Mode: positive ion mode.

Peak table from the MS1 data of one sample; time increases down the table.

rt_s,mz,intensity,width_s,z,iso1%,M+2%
864,195.995,2.3e1,7,-,-,-
864,114.013,1.8e1,8,-,-,-
864,484.463,1.5e1,4,-,-,-
864,138.964,8.1e0,4,-,-,-
865,284.912,5.5e1,5,-,-,-
866,145.959,4.4e1,8,-,-,-
866,522.501,3.0e1,4,-,-,-
866,596.597,2.7e1,4,-,-,-
866,146.981,1.3e1,3,-,-,-
866,109.515,5.5e0,5,-,-,-
866,138.987,1.2e1,7,-,-,-
866,555.594,1.1e1,4,-,-,-
866,585.597,9.1e0,4,-,-,-
867,112.517,4.8e1,7,-,-,-
867,137.961,8.1e0,5,-,-,-
867,540.552,2.7e1,5,-,-,-
867,582.566,2.6e1,8,-,-,-
868,143.965,7.7e1,4,-,-,-
868,101.072,5.1e1,24,-,-,-
868,115.965,1.5e1,5,-,-,-
869,496.489,3.4e1,5,-,-,-
869,644.603,1.9e1,8,-,-,-
869,520.488,3.5e1,4,-,-,-
869,484.477,1.8e1,3,-,-,-
869,609.601,1.6e1,4,-,-,-
869,137.967,1.6e1,4,-,-,-
869,577.532,1.2e1,3,-,-,-
870,110.020,6.5e1,11,-,-,-
870,101.510,2.2e1,5,-,-,-
870,464.395,1.7e1,4,-,-,-
870,400.304,1.1e1,6,-,-,-
870,125.967,9.9e0,6,-,-,-
870,153.965,1.3e1,5,-,-,-
871,145.955,3.9e1,7,-,-,-
871,518.477,3.7e1,5,-,-,-
871,144.987,2.4e1,7,-,-,-
871,600.528,1.3e1,3,-,-,-
872,531.480,1.7e1,3,-,-,-
872,495.503,1.6e1,5,-,-,-
872,509.475,1.4e1,4,-,-,-
872,577.543,2.1e1,7,-,-,-
872,565.540,1.8e1,5,-,-,-
872,114.021,1.3e1,8,-,-,-
873,113.015,5.1e1,6,-,-,-
873,165.985,2.2e1,4,-,-,-
873,142.969,1.4e1,4,-,-,-
874,143.000,2.2e1,5,-,-,-
875,496.478,3.6e1,2,-,-,-
875,504.450,3.2e1,3,-,-,-
875,662.688,2.6e1,4,-,-,-
875,110.518,1.0e1,6,-,-,-
875,285.890,7.1e0,4,-,-,-
875,566.539,3.9e1,8,-,-,-
875,630.591,3.0e1,5,-,-,-
875,634.589,2.2e1,5,-,-,-
875,493.446,2.2e1,6,-,-,-
875,595.600,1.7e1,5,-,-,-
876,140.996,5.5e1,6,-,-,-
876,578.563,4.6e1,9,-,-,-
876,568.537,1.9e1,4,-,-,-
876,476.395,1.8e1,4,-,-,-
876,619.601,1.7e1,4,-,-,-
876,442.437,1.3e1,5,-,-,-
876,517.463,1.0e1,4,-,-,-
877,624.617,2.6e1,4,-,-,-
877,521.468,2.3e1,5,-,-,-
877,144.997,2.3e1,4,-,-,-
877,633.588,1.7e1,4,-,-,-
877,527.493,1.3e1,8,-,-,-
877,528.418,9.1e0,4,-,-,-
877,512.511,3.0e1,8,-,-,-
877,638.670,1.6e1,3,-,-,-
877,682.607,9.1e0,4,-,-,-
878,542.531,2.0e1,3,-,-,-
878,172.978,1.5e1,4,-,-,-
878,609.586,1.2e1,4,-,-,-
878,112.519,5.3e1,2,-,-,-
878,284.920,5.3e1,6,-,-,-
878,506.476,4.9e1,5,-,-,-
878,256.263,2.4e1,5,-,-,-
878,490.431,2.1e1,4,-,-,-
878,467.436,1.2e1,8,-,-,-
879,141.002,5.2e1,4,-,-,-
879,548.519,3.9e1,5,-,-,-
880,101.070,5.1e1,5,-,-,-
880,454.450,2.5e1,5,-,-,-
880,650.661,2.2e1,2,-,-,-
881,158.961,2.2e1,4,-,-,-
881,662.622,1.9e1,6,-,-,-
881,511.520,1.8e1,5,-,-,-
881,101.508,1.1e1,4,-,-,-
881,243.884,4.2e1,7,-,-,-
881,140.962,1.4e1,3,-,-,-
882,574.532,4.2e1,3,-,-,-
882,618.593,3.0e1,6,-,-,-
882,496.488,6.6e1,9,-,-,-
883,559.471,9.1e0,5,-,-,-
884,660.627,3.4e1,4,-,-,-
884,511.507,2.9e1,3,-,-,-
884,611.611,1.2e1,5,-,-,-
885,139.990,7.2e1,24,-,-,-
885,618.605,4.7e1,4,-,-,-
885,224.993,3.0e1,3,-,-,-
885,113.963,1.9e1,8,-,-,-
885,541.486,1.3e1,6,-,-,-
886,592.566,4.9e1,4,-,-,-
886,567.587,2.5e1,4,-,-,-
886,594.594,5.1e1,5,1,54,-
886,731.435,5.0e1,6,-,-,-
887,607.655,2.5e1,4,-,-,-
887,611.696,1.2e1,4,-,-,-
888,484.475,4.4e1,3,-,-,-
888,583.578,2.2e1,3,-,-,-
888,497.476,2.0e1,4,-,-,-
888,243.892,4.4e1,5,-,-,-
888,547.472,2.0e1,6,-,-,-
888,649.664,1.6e1,4,-,-,-
888,608.692,1.6e1,3,-,-,-
888,673.599,8.3e0,4,-,-,-
889,101.073,5.8e1,6,-,-,-
889,554.539,5.1e1,4,-,-,-
889,456.520,1.5e1,3,-,-,-
889,566.562,6.7e1,6,-,-,-
889,565.546,2.7e1,4,-,-,-
890,494.478,6.4e1,5,-,-,-
890,644.592,2.2e1,6,-,-,-
890,590.558,6.0e1,4,-,-,-
890,514.525,2.2e1,3,-,-,-
891,172.979,1.4e1,4,-,-,-
891,285.912,1.3e1,4,-,-,-
891,482.480,5.7e1,4,-,-,-
891,115.968,1.4e1,8,-,-,-
891,101.008,1.4e1,5,-,-,-
892,538.515,6.1e1,5,-,-,-
892,597.611,2.1e1,3,-,-,-
892,509.483,3.0e1,5,-,-,-
893,648.638,4.4e1,4,-,-,-
893,522.506,7.5e1,4,-,-,-
893,550.532,6.3e1,3,-,-,-
894,470.448,3.3e1,4,-,-,-
894,566.552,5.6e1,7,-,-,-
894,628.590,2.8e1,3,-,-,-
894,626.535,1.6e1,5,-,-,-
895,564.531,5.5e1,6,-,-,-
895,142.993,2.4e1,6,-,-,-
895,589.494,2.0e1,7,-,-,-
895,499.547,8.2e0,4,-,-,-
895,547.487,2.8e1,4,-,-,-
895,285.916,1.5e1,5,-,-,-
896,469.466,2.1e1,4,-,-,-
896,606.599,7.0e1,6,-,-,-
896,195.989,2.0e1,3,-,-,-
896,583.605,1.8e1,7,-,-,-
896,673.673,1.4e1,5,-,-,-
897,468.450,4.5e1,3,-,-,-
898,554.532,6.5e1,5,-,-,-
898,710.685,1.5e1,3,-,-,-
898,646.625,4.4e1,5,-,-,-
898,581.581,3.8e1,5,-,-,-
898,440.434,1.6e1,5,-,-,-
899,146.984,2.6e1,5,-,-,-
899,520.492,8.0e1,13,-,-,-
899,544.490,4.4e1,7,-,-,-
900,616.568,4.4e1,5,-,-,-
900,496.487,8.1e1,4,-,-,-
900,482.471,6.7e1,4,-,-,-
900,282.903,2.1e1,4,-,-,-
901,484.484,4.6e1,5,-,-,-
901,183.975,3.6e1,5,-,-,-
901,495.481,2.8e1,6,-,-,-
901,620.609,7.0e1,5,-,-,-
901,110.520,1.9e1,3,-,-,-
902,518.473,5.0e1,4,-,-,-
902,504.520,1.6e1,3,-,-,-
902,611.608,2.9e1,5,-,-,-
903,498.505,5.7e1,4,-,-,-
903,145.962,4.4e1,3,-,-,-
903,224.999,3.8e1,5,-,-,-
903,590.557,7.2e1,4,-,-,-
903,490.402,1.8e1,4,-,-,-
903,692.656,1.7e1,3,-,-,-
904,101.067,6.6e1,3,-,-,-
904,600.548,4.8e1,4,-,-,-
904,245.880,2.4e1,4,-,-,-
904,576.544,7.9e1,6,-,-,-
904,158.968,3.9e1,6,-,-,-
905,113.960,2.0e1,4,-,-,-
905,554.562,7.4e1,3,-,-,-
905,101.013,3.6e1,5,-,-,-
905,663.641,2.6e1,4,-,-,-
905,443.314,1.7e1,4,-,-,-
906,592.565,8.2e1,4,-,-,-
906,519.467,2.7e1,4,-,-,-
906,222.004,1.2e1,3,-,-,-
906,616.581,5.3e1,5,-,-,-
906,195.986,2.4e1,3,-,-,-
907,551.539,6.5e1,5,-,-,-
907,607.610,4.5e1,4,-,-,-
908,582.598,7.7e1,7,-,-,-
908,588.559,7.2e1,5,-,-,-
908,284.916,6.0e1,10,-,-,-
908,243.889,5.6e1,6,-,-,-
909,547.503,4.5e1,8,-,-,-
909,593.545,3.2e1,4,-,-,-
909,661.627,2.7e1,7,-,-,-
909,651.633,1.9e1,4,-,-,-
909,284.909,5.8e1,4,-,-,-
909,528.540,3.5e1,4,-,-,-
910,568.583,7.5e1,5,-,-,-
910,581.547,2.8e1,5,-,-,-
910,684.658,2.6e1,3,-,-,-
910,673.639,2.3e1,4,-,-,-
910,113.966,4.2e1,6,-,-,-
911,546.507,8.1e1,6,-,-,-
911,598.548,3.7e1,7,-,-,-
911,224.995,4.6e1,4,-,-,-
911,101.009,4.2e1,5,-,-,-
911,646.697,3.4e1,4,-,-,-
911,111.279,2.5e1,17,-,-,-
912,591.533,2.4e1,5,-,-,-
912,630.603,6.1e1,4,-,-,-
912,101.013,3.8e1,3,-,-,-
912,188.978,2.7e1,5,-,-,-
913,100.016,6.8e1,4,-,-,-
913,619.621,4.8e1,4,-,-,-
913,672.634,4.2e1,6,-,-,-
913,702.694,3.1e1,6,-,-,-
913,480.454,6.2e1,16,-,-,-
914,588.551,7.8e1,4,-,-,-
914,485.468,3.2e1,6,-,-,-
914,256.919,2.4e1,4,-,-,-
914,615.535,2.3e1,5,-,-,-
914,597.586,3.3e1,4,-,-,-
915,542.475,3.5e1,6,-,-,-
915,484.487,5.9e1,4,-,-,-
915,525.526,5.2e1,4,-,-,-
915,509.509,3.9e1,4,-,-,-
916,561.511,4.6e1,5,-,-,-
916,485.524,1.4e1,3,-,-,-
917,636.644,7.9e1,6,-,-,-
917,637.610,2.7e1,5,-,-,-
917,100.013,6.7e1,37,-,-,-
917,142.993,4.6e1,5,-,-,-
917,115.969,3.1e1,11,-,-,-
917,680.749,1.7e1,5,-,-,-
918,563.538,7.0e1,7,-,-,-
918,584.489,2.8e1,3,-,-,-
918,726.683,2.1e1,4,-,-,-
918,101.511,4.1e1,25,-,-,-
919,492.462,5.5e1,4,-,-,-
919,481.504,1.5e1,4,-,-,-
920,586.506,5.4e1,8,-,-,-
920,224.989,2.9e1,3,-,-,-
920,612.636,3.8e1,4,-,-,-
920,682.605,2.3e1,2,-,-,-
920,701.680,1.5e1,3,-,-,-
921,498.499,7.9e1,7,-,-,-
921,664.660,5.9e1,3,-,-,-
921,649.650,3.8e1,6,-,-,-
921,313.908,2.8e1,3,-,-,-
921,681.701,2.5e1,6,-,-,-
921,591.563,5.5e1,4,-,-,-
921,114.020,3.5e1,7,-,-,-
922,183.965,3.3e1,8,-,-,-
922,113.970,4.2e1,4,-,-,-
922,101.013,3.6e1,6,-,-,-
922,499.502,2.6e1,2,-,-,-
923,551.545,7.9e1,4,-,-,-
923,468.465,4.9e1,3,-,-,-
923,597.604,4.8e1,5,-,-,-
923,383.281,4.6e1,4,-,-,-
923,700.664,3.0e1,12,-,-,-
924,549.512,5.9e1,3,-,-,-
924,494.472,7.9e1,8,-,-,-
924,600.542,5.5e1,4,-,-,-
925,535.503,4.8e1,5,-,-,-
925,500.520,3.3e1,5,-,-,-
925,111.280,1.8e1,5,-,-,-
925,103.959,2.9e1,11,-,-,-
926,532.482,6.8e1,7,-,-,-
926,537.509,6.5e1,8,-,-,-
926,593.584,5.4e1,4,-,-,-
926,642.605,5.3e1,9,-,-,-
926,492.448,4.6e1,4,-,-,-
926,158.965,3.5e1,3,-,-,-
926,481.459,2.4e1,4,-,-,-
926,647.475,1.2e1,5,-,-,-
926,572.529,6.3e1,4,-,-,-
927,142.984,3.6e1,3,-,-,-
927,115.968,3.4e1,5,-,-,-
927,494.797,3.0e1,4,-,-,-
927,109.522,1.7e1,7,-,-,-
927,113.973,2.8e1,4,-,-,-
927,571.638,1.4e1,6,-,-,-
928,593.598,7.8e1,2,-,-,-
928,619.588,5.5e1,2,-,-,-
928,715.680,1.6e1,4,-,-,-
929,678.658,4.5e1,4,-,-,-
929,101.011,3.2e1,10,-,-,-
929,601.527,2.5e1,7,-,-,-
929,565.564,8.3e1,5,-,-,-
929,506.475,6.4e1,6,-,-,-
929,513.494,2.6e1,3,-,-,-
929,556.472,2.6e1,4,-,-,-
930,609.598,5.5e1,5,-,-,-
930,468.455,5.3e1,7,-,-,-
931,660.643,7.5e1,7,-,-,-
931,591.581,7.0e1,7,-,-,-
931,572.538,7.0e1,6,-,-,-
931,556.557,5.2e1,7,-,-,-
931,142.990,4.2e1,4,-,-,-
931,718.717,2.4e1,7,-,-,-
931,103.955,2.1e1,5,-,-,-
932,541.539,5.3e1,4,-,-,-
932,185.986,3.4e1,3,-,-,-
933,611.627,5.5e1,4,-,-,-
933,647.613,4.7e1,4,-,-,-
933,284.907,4.0e1,6,-,-,-
933,113.967,3.4e1,8,-,-,-
934,712.613,1.4e1,5,-,-,-
934,551.529,7.8e1,5,-,-,-
934,532.473,6.2e1,4,-,-,-
935,110.518,2.2e1,6,-,-,-
935,577.542,7.9e1,4,-,-,-
936,650.663,8.3e1,4,-,-,-
936,115.969,2.0e1,5,-,-,-
936,102.088,1.6e1,4,-,-,-
936,547.515,4.0e1,5,-,-,-
937,605.590,7.6e1,3,-,-,-
937,603.552,5.0e1,7,-,-,-
937,146.984,4.6e1,5,-,-,-
937,456.442,2.5e1,5,-,-,-
937,613.617,3.1e1,3,-,-,-
938,468.458,3.7e1,5,-,-,-
938,383.272,3.1e1,3,-,-,-
938,708.714,2.6e1,3,-,-,-
938,525.520,6.4e1,5,-,-,-
939,640.572,3.7e1,4,-,-,-
939,484.477,6.4e1,6,-,-,-
939,145.952,5.0e1,4,-,-,-
939,714.671,3.5e1,3,-,-,-
939,587.507,2.7e1,5,-,-,-
940,642.618,6.3e1,4,-,-,-
940,154.965,1.8e1,4,-,-,-
941,676.663,8.2e1,5,-,-,-
941,495.470,2.9e1,5,-,-,-
941,482.473,6.8e1,6,-,-,-
942,664.658,7.1e1,4,-,-,-
942,523.505,5.1e1,6,-,-,-
942,544.443,2.9e1,4,-,-,-
942,493.468,2.7e1,6,-,-,-
943,470.471,4.3e1,11,-,-,-
943,113.964,2.5e1,9,-,-,-
943,591.569,7.7e1,4,-,-,-
943,113.016,6.9e1,4,-,-,-
943,571.474,2.2e1,5,-,-,-
943,719.733,1.9e1,4,-,-,-
944,577.550,7.8e1,5,-,-,-
944,589.553,6.0e1,3,-,-,-
944,224.992,2.2e1,4,-,-,-
944,705.689,1.7e1,3,-,-,-
945,676.657,7.0e1,3,-,-,-
945,114.016,2.5e1,5,-,-,-
945,141.000,7.3e1,8,-,-,-
945,672.650,6.5e1,5,-,-,-
945,675.647,4.0e1,6,-,-,-
945,584.474,3.8e1,5,-,-,-
945,468.461,3.7e1,5,-,-,-
946,146.974,3.3e1,4,-,-,-
946,600.551,8.4e1,4,-,-,-
946,664.678,8.1e1,3,-,-,-
946,607.638,6.1e1,5,-,-,-
946,509.484,4.9e1,4,-,-,-
946,661.666,4.8e1,5,-,-,-
947,525.521,8.2e1,6,-,-,-
947,139.992,8.0e1,20,-,-,-
947,575.513,5.2e1,4,-,-,-
947,547.486,4.7e1,6,-,-,-
947,147.004,2.5e1,2,-,-,-
948,601.610,2.6e1,7,-,-,-
948,677.752,2.3e1,6,-,-,-
948,114.014,2.0e1,4,-,-,-
948,101.018,1.9e1,6,-,-,-
948,113.018,6.5e1,14,-,-,-
948,680.687,6.3e1,4,-,-,-
948,670.631,4.8e1,4,-,-,-
949,158.973,3.4e1,5,-,-,-
949,456.447,3.3e1,5,-,-,-
949,732.698,2.2e1,3,-,-,-
950,614.549,6.9e1,7,-,-,-
950,637.631,5.3e1,3,-,-,-
950,506.479,6.4e1,8,-,-,-
950,527.533,4.8e1,3,-,-,-
951,678.675,7.1e1,5,-,-,-
951,146.984,5.1e1,5,-,-,-
951,530.449,2.6e1,5,-,-,-
951,603.543,4.5e1,3,-,-,-
951,497.469,2.2e1,3,-,-,-
952,676.642,5.6e1,3,-,-,-
952,100.015,3.3e1,6,-,-,-
